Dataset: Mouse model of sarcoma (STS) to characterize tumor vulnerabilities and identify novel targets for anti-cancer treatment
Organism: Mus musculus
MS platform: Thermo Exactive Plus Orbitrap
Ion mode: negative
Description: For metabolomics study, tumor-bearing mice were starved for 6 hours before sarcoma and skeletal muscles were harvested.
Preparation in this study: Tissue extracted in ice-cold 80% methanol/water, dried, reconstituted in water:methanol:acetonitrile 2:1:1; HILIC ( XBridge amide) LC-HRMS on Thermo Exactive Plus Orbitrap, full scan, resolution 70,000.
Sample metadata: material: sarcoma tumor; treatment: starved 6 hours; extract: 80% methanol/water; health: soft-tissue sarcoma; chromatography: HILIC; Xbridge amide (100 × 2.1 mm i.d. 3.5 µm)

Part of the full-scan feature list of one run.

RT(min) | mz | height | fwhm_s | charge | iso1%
10.59 | 229.081 | 8.1e4 | 13 | 1 | 7
10.59 | 191.020 | 7.2e4 | 89 | 1 | 9
10.59 | 303.088 | 6.4e4 | 16 | - | -
10.59 | 199.070 | 6.1e4 | 14 | - | -
10.59 | 181.059 | 5.4e4 | 13 | - | -
10.59 | 219.066 | 4.9e4 | 16 | - | -
10.59 | 267.094 | 4.6e4 | 12 | - | -
10.59 | 213.086 | 3.9e4 | 20 | - | -
10.59 | 244.142 | 3.5e4 | 9 | - | -
10.59 | 126.056 | 3.3e4 | 91 | - | -
10.59 | 245.055 | 3.3e4 | 13 | - | -
10.59 | 263.068 | 3.2e4 | 10 | - | -
10.59 | 201.065 | 3.1e4 | 13 | - | -
10.59 | 251.063 | 3.0e4 | 8 | - | -
10.59 | 245.099 | 2.8e4 | 16 | - | -
10.59 | 291.055 | 2.5e4 | 10 | - | -
10.59 | 141.067 | 2.5e4 | 14 | - | -
10.59 | 135.030 | 2.2e4 | 30 | - | -
10.59 | 293.176 | 2.0e4 | 48 | - | -
10.59 | 281.031 | 2.0e4 | 13 | - | -
10.59 | 187.145 | 1.9e4 | 10 | - | -
10.59 | 203.089 | 1.8e4 | 13 | - | -
10.59 | 258.157 | 1.7e4 | 14 | - | -
10.59 | 373.001 | 1.6e4 | 11 | - | -
10.59 | 165.065 | 1.6e4 | 12 | - | -
10.59 | 285.038 | 1.4e4 | 17 | - | -
10.59 | 357.027 | 1.4e4 | 12 | - | -
10.59 | 117.019 | 1.3e4 | 48 | - | -
10.59 | 129.019 | 1.2e4 | 43 | - | -
10.59 | 125.036 | 1.2e4 | 34 | - | -
10.59 | 419.150 | 1.2e4 | 8 | - | -
10.59 | 175.061 | 1.2e4 | 28 | - | -
10.59 | 435.124 | 1.1e4 | 5 | - | -
10.59 | 130.051 | 1.1e4 | 16 | - | -
10.59 | 249.146 | 1.1e4 | 12 | - | -
10.59 | 347.162 | 1.1e4 | 10 | - | -
10.59 | 178.945 | 1.0e4 | 104 | - | -
10.59 | 333.066 | 9.9e3 | 9 | - | -
10.59 | 433.145 | 9.8e3 | 5 | - | -
10.59 | 283.068 | 9.5e3 | 14 | - | -
10.59 | 121.014 | 9.3e3 | 81 | - | -
10.59 | 289.108 | 8.9e3 | 16 | - | -
10.59 | 331.184 | 7.7e3 | 5 | - | -
10.59 | 327.032 | 7.2e3 | 13 | - | -
10.61 | 146.095 | 1.9e5 | 16 | 1 | 5
10.61 | 230.076 | 1.4e5 | 25 | 1 | 10
10.61 | 247.166 | 1.3e5 | 13 | 1 | 12
10.61 | 161.093 | 9.7e4 | 17 | 1 | 9
10.61 | 319.064 | 9.1e4 | 16 | 1 | 11
10.61 | 111.020 | 8.4e4 | 16 | 1 | 7
10.61 | 261.077 | 5.2e4 | 17 | 1 | 11
10.61 | 329.160 | 5.2e4 | 10 | - | -
10.61 | 128.072 | 3.5e4 | 16 | - | -
10.61 | 353.179 | 2.0e4 | 10 | - | -
10.61 | 333.251 | 1.7e4 | 8 | - | -
10.61 | 240.001 | 1.3e4 | 149 | - | -
10.61 | 241.086 | 1.2e4 | 13 | - | -
10.61 | 163.049 | 1.2e4 | 12 | - | -
10.61 | 331.101 | 1.2e4 | 10 | - | -
10.61 | 118.051 | 1.1e4 | 6 | - | -
10.61 | 232.925 | 1.0e4 | 36 | - | -
10.61 | 279.042 | 9.8e3 | 10 | - | -
10.61 | 159.078 | 9.7e3 | 21 | - | -
10.61 | 327.049 | 9.3e3 | 17 | - | -
10.61 | 153.067 | 9.0e3 | 80 | - | -
10.61 | 369.153 | 9.0e3 | 8 | - | -
10.61 | 157.051 | 8.8e3 | 38 | - | -
10.61 | 347.060 | 8.0e3 | 10 | - | -
10.63 | 203.057 | 3.3e4 | 27 | - | -
10.63 | 128.035 | 2.0e4 | 33 | - | -
10.63 | 325.162 | 1.8e4 | 16 | - | -
10.63 | 292.095 | 1.4e4 | 17 | - | -
10.63 | 205.054 | 1.1e4 | 20 | - | -
10.63 | 246.050 | 1.1e4 | 23 | - | -
10.63 | 269.249 | 7.9e3 | 12 | - | -
10.65 | 145.104 | 1.8e5 | 14 | - | -
10.65 | 239.115 | 1.7e5 | 22 | 1 | 12
10.65 | 173.129 | 7.9e4 | 16 | 1 | 13
10.65 | 287.110 | 4.5e4 | 16 | 1 | 20
10.65 | 115.004 | 4.4e4 | 28 | - | -
10.65 | 145.109 | 2.3e4 | 16 | - | -
10.65 | 322.150 | 1.4e4 | 17 | - | -
10.65 | 131.077 | 1.4e4 | 9 | - | -
10.65 | 304.091 | 8.3e3 | 10 | - | -
10.67 | 225.099 | 8.2e4 | 25 | - | -
10.67 | 313.090 | 3.6e4 | 16 | - | -
10.67 | 114.056 | 3.0e4 | 99 | - | -
10.67 | 145.156 | 2.8e4 | 16 | - | -
10.67 | 357.166 | 2.7e4 | 12 | - | -
10.67 | 327.182 | 2.3e4 | 40 | - | -
10.67 | 363.174 | 1.9e4 | 14 | - | -
10.67 | 148.973 | 1.9e4 | 28 | - | -
10.67 | 307.151 | 1.7e4 | 16 | - | -
10.67 | 184.994 | 1.7e4 | 43 | - | -
10.67 | 361.111 | 9.0e3 | 17 | - | -
10.67 | 379.148 | 8.4e3 | 12 | - | -
10.67 | 167.987 | 8.1e3 | 31 | - | -
10.67 | 461.151 | 8.0e3 | 13 | - | -
10.70 | 341.192 | 2.4e5 | 13 | 1 | 13
10.70 | 323.146 | 1.8e5 | 13 | 1 | 14
10.70 | 119.017 | 1.8e5 | 37 | - | -
10.70 | 345.215 | 1.2e5 | 17 | 1 | 17
10.70 | 187.120 | 6.7e4 | 14 | - | -
10.70 | 167.983 | 3.4e4 | 35 | - | -
10.70 | 132.080 | 2.1e4 | 16 | - | -
10.70 | 315.116 | 1.7e4 | 19 | - | -
10.70 | 385.173 | 1.5e4 | 12 | - | -
10.70 | 175.025 | 1.4e4 | 97 | - | -
10.70 | 111.009 | 1.2e4 | 104 | - | -
10.70 | 187.061 | 1.1e4 | 33 | - | -
10.70 | 145.083 | 1.0e4 | 12 | - | -
10.70 | 350.156 | 8.5e3 | 16 | - | -
10.70 | 366.188 | 7.7e3 | 13 | - | -
10.70 | 136.052 | 7.7e3 | 17 | - | -
10.70 | 272.151 | 7.2e3 | 30 | - | -
10.72 | 156.078 | 2.5e5 | 16 | 1 | 7
10.72 | 195.086 | 2.2e5 | 19 | 1 | 7
10.72 | 255.108 | 1.9e5 | 19 | 1 | 10
10.72 | 178.060 | 1.2e5 | 19 | 1 | 6
10.72 | 174.102 | 1.1e5 | 16 | 1 | 6
10.72 | 211.060 | 4.4e4 | 17 | - | -
10.72 | 195.051 | 3.1e4 | 28 | - | -
10.72 | 194.034 | 1.7e4 | 16 | - | -
10.72 | 521.328 | 1.5e4 | 11 | - | -
10.72 | 159.066 | 1.2e4 | 30 | - | -
10.72 | 367.197 | 1.1e4 | 17 | - | -
10.72 | 145.114 | 9.6e3 | 14 | - | -
10.72 | 145.051 | 8.6e3 | 67 | - | -
10.72 | 145.124 | 7.8e3 | 13 | - | -
10.74 | 166.984 | 3.1e5 | 49 | - | -
10.74 | 369.198 | 1.2e5 | 12 | 1 | 14
10.74 | 258.171 | 5.2e4 | 34 | 1 | 15
10.74 | 485.199 | 2.4e4 | 11 | 1 | 20
10.74 | 309.171 | 1.7e4 | 46 | - | -
10.74 | 229.062 | 1.7e4 | 20 | - | -
10.74 | 241.092 | 1.7e4 | 17 | - | -
10.74 | 147.030 | 1.4e4 | 34 | - | -
10.74 | 179.056 | 1.2e4 | 31 | - | -
10.74 | 161.046 | 1.0e4 | 39 | - | -
10.74 | 320.101 | 7.9e3 | 12 | - | -
10.74 | 189.077 | 7.9e3 | 24 | - | -
10.74 | 407.154 | 7.8e3 | 16 | - | -
10.76 | 258.082 | 7.9e4 | 16 | 1 | 8
10.76 | 173.097 | 5.3e4 | 16 | - | -
10.76 | 293.064 | 4.2e4 | 20 | - | -
10.76 | 145.062 | 4.1e4 | 26 | - | -
10.76 | 271.081 | 4.1e4 | 17 | - | -
10.76 | 271.073 | 2.7e4 | 17 | - | -
10.76 | 331.093 | 2.6e4 | 18 | - | -
10.76 | 168.981 | 2.1e4 | 33 | - | -
10.76 | 173.115 | 1.8e4 | 15 | - | -
10.76 | 270.003 | 1.7e4 | 94 | - | -
10.76 | 231.063 | 1.7e4 | 19 | - | -
10.76 | 174.954 | 1.4e4 | 75 | - | -
10.76 | 141.012 | 1.4e4 | 14 | - | -
10.76 | 239.040 | 1.4e4 | 28 | - | -
10.76 | 355.210 | 1.3e4 | 19 | - | -
10.76 | 216.992 | 1.2e4 | 87 | - | -
10.76 | 226.103 | 9.5e3 | 25 | - | -
10.76 | 489.157 | 9.4e3 | 16 | - | -
10.76 | 212.093 | 8.2e3 | 36 | - | -
10.76 | 152.002 | 7.5e3 | 12 | - | -
10.78 | 196.994 | 3.8e4 | 36 | - | -
10.78 | 235.079 | 2.8e4 | 26 | - | -
10.78 | 227.005 | 2.5e4 | 97 | - | -
10.78 | 277.090 | 1.9e4 | 22 | - | -
10.78 | 391.180 | 1.6e4 | 16 | - | -
10.78 | 279.069 | 8.8e3 | 25 | - | -
10.78 | 120.020 | 8.5e3 | 83 | - | -
10.78 | 155.046 | 7.8e3 | 30 | - | -
10.81 | 173.111 | 3.2e4 | 19 | - | -
10.81 | 251.053 | 8.4e3 | 22 | - | -
10.81 | 239.077 | 7.8e3 | 21 | - | -
10.83 | 146.104 | 1.3e4 | 7 | - | -
10.83 | 155.947 | 8.4e3 | 31 | - | -
10.88 | 301.051 | 2.0e4 | 31 | - | -
10.88 | 341.044 | 8.8e3 | 24 | - | -
10.90 | 176.949 | 1.4e4 | 49 | - | -
10.92 | 114.936 | 3.9e4 | 32 | - | -
10.92 | 317.025 | 1.0e4 | 29 | - | -
10.95 | 317.082 | 7.3e3 | 27 | - | -
11.20 | 216.993 | 1.1e4 | 80 | - | -
11.20 | 216.994 | 1.1e4 | 54 | - | -
11.48 | 310.878 | 1.4e4 | 76 | - | -
11.66 | 116.929 | 1.1e5 | 22 | - | -
11.74 | 201.016 | 1.2e4 | 45 | - | -
11.80 | 141.012 | 8.5e3 | 16 | - | -
11.85 | 152.003 | 1.3e4 | 9 | - | -
11.85 | 325.185 | 1.1e4 | 55 | - | -
11.85 | 311.169 | 1.0e4 | 87 | - | -
11.85 | 281.249 | 8.0e3 | 8 | - | -
